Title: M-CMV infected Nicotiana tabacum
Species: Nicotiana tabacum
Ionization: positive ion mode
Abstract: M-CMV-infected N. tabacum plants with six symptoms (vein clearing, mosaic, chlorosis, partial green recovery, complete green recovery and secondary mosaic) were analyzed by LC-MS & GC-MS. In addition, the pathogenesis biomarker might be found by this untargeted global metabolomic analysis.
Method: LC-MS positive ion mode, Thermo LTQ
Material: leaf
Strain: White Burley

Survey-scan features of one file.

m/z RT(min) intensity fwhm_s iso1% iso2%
729.8 5.86 2.8e4 2 45 -
937.6 5.86 2.8e4 4 - -
810.5 5.86 2.5e4 3 - -
244.3 5.86 2.3e4 2 - -
764.8 5.86 2.2e4 5 - -
924.8 5.86 1.8e4 4 75 -
766.9 5.86 1.8e4 8 - -
743.4 5.86 1.7e4 3 - -
122.9 5.86 1.6e4 14 - -
872.6 5.86 1.6e4 4 - -
917.6 5.86 1.5e4 16 - -
519.5 5.86 1.3e4 5 - -
605.8 5.86 1.2e4 6 - -
365.5 5.86 1.2e4 6 - -
731.9 5.86 1.1e4 4 - -
804.8 5.87 4.5e4 4 - -
829.9 5.87 2.6e4 7 - -
611.5 5.87 2.5e4 3 - -
923.8 5.87 1.8e4 10 - -
671.7 5.87 1.7e4 4 - -
714.4 5.87 1.6e4 4 - -
795.7 5.87 1.3e4 4 - -
490.4 5.87 1.3e4 1 - -
948.5 5.87 1.1e4 3 - -
621.6 5.88 3.8e4 2 37 -
322.4 5.88 2.1e4 2 - -
661.8 5.88 1.2e4 3 - -
537.1 5.88 1.1e4 4 - -
785.8 5.88 4.7e4 5 - -
770.5 5.88 4.4e4 5 - -
518.4 5.88 3.2e4 2 - -
523.7 5.88 2.2e4 2 - -
940.6 5.88 2.1e4 4 - -
740.6 5.88 1.4e4 4 - -
361.4 5.88 1.3e4 6 - -
944.9 5.88 1.2e4 7 - -
947.3 5.88 1.1e4 3 - -
367.5 5.89 3.4e4 2 - -
951.8 5.89 3.4e4 4 69 -
362.3 5.89 3.2e4 2 37 -
300.4 5.89 1.8e4 2 - -
644.5 5.89 1.6e4 2 - -
925.6 5.89 1.1e4 7 - -
539.6 5.89 1.1e4 3 - -
431.6 5.90 4.4e4 2 - -
159.0 5.90 3.2e4 15 - -
920.0 5.90 2.9e4 12 81 -
937.9 5.90 2.1e4 4 - -
641.9 5.90 1.9e4 3 - -
861.8 5.90 1.2e4 2 - -
164.3 5.90 1.2e4 35 - -
448.4 5.90 1.1e4 2 - -
430.9 5.91 4.8e4 2 - -
471.6 5.91 4.1e4 2 - -
919.3 5.91 2.5e4 5 - -
810.8 5.91 1.8e4 3 - -
792.0 5.91 1.8e4 2 - -
836.9 5.91 1.7e4 7 - -
918.7 5.91 1.6e4 4 - -
900.5 5.91 1.6e4 2 - -
390.8 5.91 1.5e4 3 - -
980.8 5.91 1.4e4 3 - -
239.2 5.91 1.3e4 6 - -
334.4 5.91 1.1e4 2 - -
799.9 5.91 1.1e4 3 - -
429.6 5.92 2.1e4 3 - -
833.7 5.92 1.9e4 10 84 -
754.5 5.92 1.3e4 4 - -
849.8 5.92 3.6e4 3 - -
851.8 5.92 1.8e4 6 - -
675.5 5.92 1.7e4 3 - -
544.4 5.92 1.4e4 2 - -
550.8 5.93 5.8e4 3 - -
549.6 5.93 1.7e4 3 - -
332.3 5.93 1.3e4 2 - -
979.7 5.93 1.2e4 8 - -
679.9 5.94 6.2e4 2 - -
598.8 5.94 4.2e4 2 - -
638.5 5.94 2.1e4 3 - -
581.5 5.94 1.4e4 2 - -
637.8 5.94 1.1e4 5 - -
631.6 5.94 1.1e4 3 - -
86.4 5.95 3.9e4 3 - -
908.1 5.95 2.4e4 4 - -
970.5 5.95 1.8e4 4 48 -
962.9 5.95 1.6e4 6 - -
988.7 5.95 1.5e4 5 - -
837.9 5.95 1.3e4 3 - -
930.2 5.95 1.3e4 5 - -
455.6 5.96 2.1e4 3 31 -
624.7 5.96 1.4e4 6 - -
784.7 5.97 6.2e4 3 - -
815.9 5.97 6.1e4 4 65 -
663.0 5.97 6.0e4 8 - -
913.9 5.97 4.7e4 3 - -
881.9 5.97 4.5e4 6 44 -
90.9 5.97 4.4e4 14 - -
975.7 5.97 3.9e4 3 75 -
892.6 5.97 3.7e4 6 - -
369.3 5.97 3.6e4 2 - -
877.8 5.97 3.0e4 13 - -
937.4 5.97 2.8e4 3 - -
905.8 5.97 2.5e4 13 - -
875.9 5.97 2.4e4 3 - -
783.8 5.97 2.4e4 10 - -
602.5 5.97 2.4e4 2 - -
674.6 5.97 2.1e4 2 45 -
122.3 5.97 2.1e4 3 - -
788.8 5.97 2.0e4 8 - -
902.8 5.97 2.0e4 12 - -
794.6 5.97 1.9e4 4 - -
884.0 5.97 1.9e4 4 - -
645.7 5.97 1.8e4 7 - -
854.8 5.97 1.6e4 10 - -
661.7 5.97 1.5e4 10 - -
359.3 5.97 1.5e4 2 - -
995.8 5.97 1.5e4 2 - -
874.6 5.97 1.5e4 2 - -
981.8 5.97 1.4e4 3 - -
745.8 5.97 1.4e4 6 - -
968.8 5.97 1.4e4 7 - -
965.2 5.97 1.3e4 3 75 -
821.9 5.97 1.2e4 3 - -
673.7 5.97 1.2e4 5 - -
742.8 5.97 1.2e4 3 60 -
632.5 5.97 1.1e4 8 - -
753.1 5.97 1.1e4 2 - -
983.2 5.97 1.0e4 3 - -
625.7 5.97 1.0e4 2 - -
306.4 5.97 4.5e4 2 25 -
850.8 5.97 2.7e4 14 - -
946.2 5.97 2.0e4 3 76 -
929.8 5.97 1.5e4 6 - -
764.1 5.97 1.2e4 3 - -
873.8 5.97 1.1e4 6 - -
899.7 5.97 1.1e4 3 - -
789.8 5.98 4.3e4 3 56 -
579.5 5.98 1.6e4 3 58 -
726.5 5.98 1.2e4 2 75 -
768.1 5.98 1.1e4 3 - -
688.6 5.99 5.7e4 3 49 -
937.7 5.99 2.7e4 3 - -
693.7 5.99 2.7e4 5 54 -
799.9 5.99 2.2e4 3 76 -
766.4 5.99 2.1e4 4 - -
422.3 5.99 1.2e4 3 - -
822.9 5.99 1.1e4 8 - -
796.6 5.99 4.9e4 4 - -
160.4 5.99 1.0e4 3 - -
310.5 6.00 6.0e4 2 33 -
796.0 6.00 4.7e4 2 - -
690.7 6.00 2.4e4 3 - -
847.7 6.00 2.3e4 3 70 -
344.3 6.00 2.1e4 2 - -
933.1 6.00 2.0e4 3 - -
954.8 6.00 1.6e4 6 - -
964.2 6.00 1.6e4 4 - -
332.5 6.00 1.5e4 2 - -
200.2 6.00 1.3e4 8 - -
774.7 6.00 1.3e4 3 - -
575.7 6.00 1.2e4 3 - -
797.8 6.01 4.2e4 4 - -
843.3 6.01 3.1e4 5 - -
904.6 6.01 2.6e4 5 - -
549.5 6.01 1.6e4 2 - -
926.1 6.01 1.4e4 3 - -
394.7 6.01 1.4e4 3 - -
948.9 6.01 1.4e4 2 - -
639.5 6.01 1.3e4 9 - -
822.6 6.01 1.2e4 3 - -
349.4 6.01 1.1e4 3 - -
832.8 6.01 1.1e4 4 - -
918.1 6.02 1.6e4 4 - -
870.8 6.02 1.5e4 3 - -
641.5 6.02 1.3e4 4 - -
672.7 6.02 1.3e4 3 - -
781.7 6.02 1.3e4 3 - -
567.7 6.02 1.2e4 2 - -
566.6 6.02 1.1e4 3 - -
737.1 6.02 6.0e4 2 - -
371.3 6.02 3.0e4 3 32 -
833.9 6.02 1.2e4 9 - -
752.2 6.02 1.1e4 4 - -
769.8 6.03 6.1e4 5 - -
812.3 6.03 1.4e4 3 - -
374.5 6.03 1.3e4 4 - -
735.2 6.03 1.0e4 6 - -
658.5 6.04 4.2e4 2 60 -
517.1 6.04 3.4e4 2 23 -
397.4 6.04 2.1e4 2 - -
844.2 6.04 1.9e4 3 - -
951.5 6.04 1.7e4 2 - -
443.5 6.04 1.6e4 2 - -
445.5 6.04 1.1e4 5 - -
447.5 6.04 1.1e4 2 - -
734.1 6.04 1.1e4 3 - -
857.9 6.04 2.0e4 3 - -
579.1 6.04 1.7e4 3 - -
883.8 6.04 1.3e4 3 - -
511.3 6.04 1.3e4 2 - -
192.3 6.04 1.3e4 3 - -
663.1 6.05 3.4e4 6 - -
728.4 6.05 1.1e4 4 - -
838.7 6.06 2.5e4 3 - -
303.5 6.06 2.3e4 3 - -
638.7 6.06 1.6e4 3 - -
367.5 6.06 1.6e4 5 - -
759.4 6.06 1.2e4 5 - -
681.6 6.06 1.2e4 2 - -
714.5 6.06 5.0e4 3 58 -
782.6 6.06 3.0e4 5 - -
699.2 6.06 1.9e4 6 - -
855.1 6.06 1.8e4 4 - -
979.0 6.06 1.4e4 3 - -
289.1 6.06 1.3e4 4 - -
791.8 6.07 3.6e4 3 65 -
931.8 6.07 2.7e4 5 - -
864.2 6.07 2.4e4 3 - -
765.9 6.07 2.1e4 2 - -
927.7 6.07 1.7e4 3 - -
224.1 6.07 1.2e4 4 - -
905.8 6.08 5.0e4 2 56 -
702.5 6.08 5.0e4 4 54 -
336.4 6.08 4.9e4 2 - -
876.7 6.08 4.4e4 5 - -
904.8 6.08 4.1e4 4 - -
358.5 6.08 3.9e4 2 - -
908.7 6.08 3.0e4 4 - -
885.2 6.08 2.7e4 5 - -
932.2 6.08 2.0e4 3 - -
975.6 6.08 2.0e4 3 66 -
836.6 6.08 2.0e4 5 - -
462.4 6.08 1.8e4 2 - -
870.3 6.08 1.5e4 3 - -
901.1 6.08 1.4e4 3 - -
840.7 6.08 1.3e4 3 - -
726.0 6.08 1.2e4 4 - -
676.6 6.08 1.2e4 2 - -
709.6 6.08 1.1e4 6 - -
216.4 6.08 1.1e4 4 - -
766.3 6.09 5.5e4 3 - -
997.1 6.09 4.9e4 2 83 -
742.6 6.09 4.8e4 3 57 -
878.8 6.09 4.2e4 3 - -
853.9 6.09 3.7e4 3 - -
881.0 6.09 3.5e4 3 - -
704.9 6.09 3.4e4 3 - -
856.0 6.09 3.4e4 3 - -
938.5 6.09 3.3e4 16 - -
818.9 6.09 3.1e4 3 42 -
903.9 6.09 3.0e4 5 - -
929.9 6.09 3.0e4 5 - -
793.9 6.09 3.0e4 2 52 -
200.9 6.09 3.0e4 3 - -
902.8 6.09 2.7e4 5 - -
337.4 6.09 2.7e4 2 - -
617.8 6.09 2.6e4 4 63 -
920.9 6.09 2.6e4 3 62 -
209.2 6.09 2.5e4 3 - -
744.6 6.09 2.3e4 5 - -
784.6 6.09 2.2e4 2 64 -
866.0 6.09 2.2e4 3 66 -
946.1 6.09 2.2e4 5 86 -
749.0 6.09 2.1e4 3 - -
767.6 6.09 2.1e4 4 69 -
949.3 6.09 1.9e4 5 51 -
822.8 6.09 1.9e4 3 66 -
844.8 6.09 1.9e4 3 - -
900.4 6.09 1.8e4 3 - -
685.3 6.09 1.8e4 6 - -
353.5 6.09 1.8e4 3 - -
388.4 6.09 1.7e4 12 - -
859.2 6.09 1.7e4 4 - -
605.9 6.09 1.6e4 2 - -
208.2 6.09 1.6e4 3 - -
720.9 6.09 1.5e4 3 - -
760.5 6.09 1.5e4 5 77 -
646.6 6.09 1.4e4 3 - -
432.4 6.09 1.4e4 4 - -
868.1 6.09 1.4e4 4 - -
634.9 6.09 1.4e4 4 - -
993.5 6.09 1.4e4 3 - -
974.8 6.09 1.3e4 4 - -
898.9 6.09 1.3e4 4 - -
709.0 6.09 1.0e4 7 - -
756.6 6.09 1.0e4 4 - -
692.9 6.09 1.0e4 2 - -
600.6 6.09 1.0e4 2 - -
848.8 6.09 4.3e4 2 82 -
210.2 6.09 3.6e4 3 - -
856.9 6.09 3.2e4 15 - -
830.8 6.09 3.0e4 5 57 -
944.0 6.09 2.9e4 3 72 -
893.3 6.09 2.8e4 3 - -
851.7 6.09 2.4e4 4 - -
884.1 6.09 2.4e4 2 - -
684.6 6.09 2.3e4 5 - -
973.1 6.09 2.3e4 2 65 -
926.7 6.09 2.2e4 2 - -
687.0 6.09 2.2e4 5 - -
901.9 6.09 2.0e4 5 - -
978.7 6.09 2.0e4 3 - -
749.9 6.09 1.9e4 3 63 -
991.0 6.09 1.9e4 4 - -
689.7 6.09 1.9e4 4 - -
963.9 6.09 1.9e4 6 - -
664.1 6.09 1.9e4 2 - -
639.5 6.09 1.9e4 3 - -
872.8 6.09 1.9e4 3 - -
820.8 6.09 1.9e4 3 - -
711.9 6.09 1.8e4 3 - -
977.9 6.09 1.8e4 5 - -
822.0 6.09 1.8e4 7 - -
842.5 6.09 1.6e4 4 - -
741.7 6.09 1.4e4 2 - -
585.9 6.09 1.4e4 5 - -
989.9 6.09 1.3e4 4 - -
900.0 6.09 1.3e4 9 - -
671.6 6.09 1.3e4 2 - -
654.0 6.09 1.3e4 3 - -
656.5 6.09 1.2e4 3 - -
680.8 6.09 1.2e4 8 - -
399.5 6.09 1.2e4 9 - -
740.7 6.09 1.1e4 3 - -
677.6 6.09 1.1e4 4 - -
754.5 6.09 1.1e4 4 - -
955.9 6.10 2.9e4 3 79 -
911.8 6.10 2.6e4 5 - -
834.8 6.10 1.8e4 5 81 -
532.4 6.10 1.7e4 2 - -
722.9 6.10 1.7e4 3 - -
537.5 6.10 1.5e4 10 - -
868.9 6.10 1.3e4 3 88 -
986.9 6.10 1.1e4 6 - -
896.0 6.11 6.0e4 4 - -
825.8 6.11 3.5e4 2 - -
917.7 6.11 2.7e4 3 - -
620.9 6.11 2.5e4 4 - -
861.3 6.11 2.1e4 8 - -
719.8 6.11 2.0e4 5 - -
765.2 6.11 1.8e4 6 - -
747.9 6.11 1.8e4 6 - -
860.4 6.11 1.6e4 5 - -
780.6 6.11 1.2e4 15 - -
994.0 6.11 1.1e4 6 - -
408.8 6.11 4.3e4 2 - -
454.2 6.11 3.5e4 2 33 -
919.8 6.11 3.4e4 4 - -
433.5 6.11 2.9e4 2 - -
297.3 6.11 2.6e4 2 - -
695.0 6.11 2.5e4 2 - -
894.2 6.11 2.4e4 3 - -
265.2 6.11 2.4e4 3 - -
633.8 6.11 2.2e4 3 - -
829.8 6.11 2.1e4 7 - -
621.6 6.11 2.0e4 3 - -
898.0 6.11 1.9e4 5 - -
619.7 6.11 1.5e4 6 - -
849.0 6.11 1.4e4 5 - -
427.4 6.11 1.4e4 5 - -
603.6 6.11 1.3e4 3 - -
858.6 6.11 1.2e4 8 - -
441.5 6.11 1.2e4 3 - -
577.7 6.11 1.0e4 10 - -
393.7 6.12 4.4e4 3 - -
795.8 6.12 3.6e4 8 - -
628.5 6.12 2.9e4 7 - -
883.9 6.12 1.9e4 4 - -
440.4 6.12 1.9e4 2 - -
495.8 6.12 1.6e4 2 - -
928.1 6.12 1.5e4 3 - -
983.7 6.12 1.3e4 4 - -
690.7 6.12 1.3e4 4 - -
407.7 6.12 1.2e4 4 - -
624.5 6.13 1.5e4 3 - -
426.3 6.13 1.5e4 5 - -
686.7 6.13 1.3e4 8 - -
845.4 6.13 1.3e4 2 - -
583.2 6.13 1.1e4 6 - -
695.8 6.13 1.3e4 4 - -
629.5 6.14 2.0e4 8 - -
584.7 6.14 1.4e4 5 - -
312.5 6.14 1.2e4 3 - -
834.2 6.14 1.2e4 4 - -
302.4 6.14 1.0e4 7 - -
981.2 6.15 2.8e4 10 - -
943.6 6.15 2.1e4 4 - -
823.2 6.15 1.2e4 6 57 -
742.1 6.16 4.6e4 4 - -
702.5 6.16 3.9e4 10 26 -
876.8 6.16 3.9e4 9 - -
850.7 6.16 3.2e4 10 - -
939.5 6.16 2.7e4 10 - -
956.2 6.16 1.4e4 5 - -
736.4 6.16 1.3e4 4 65 -
568.6 6.16 5.0e4 2 45 17
201.1 6.16 2.9e4 3 - -
546.5 6.16 2.7e4 2 31 -
551.6 6.16 2.5e4 2 - -
765.9 6.16 2.3e4 3 - -
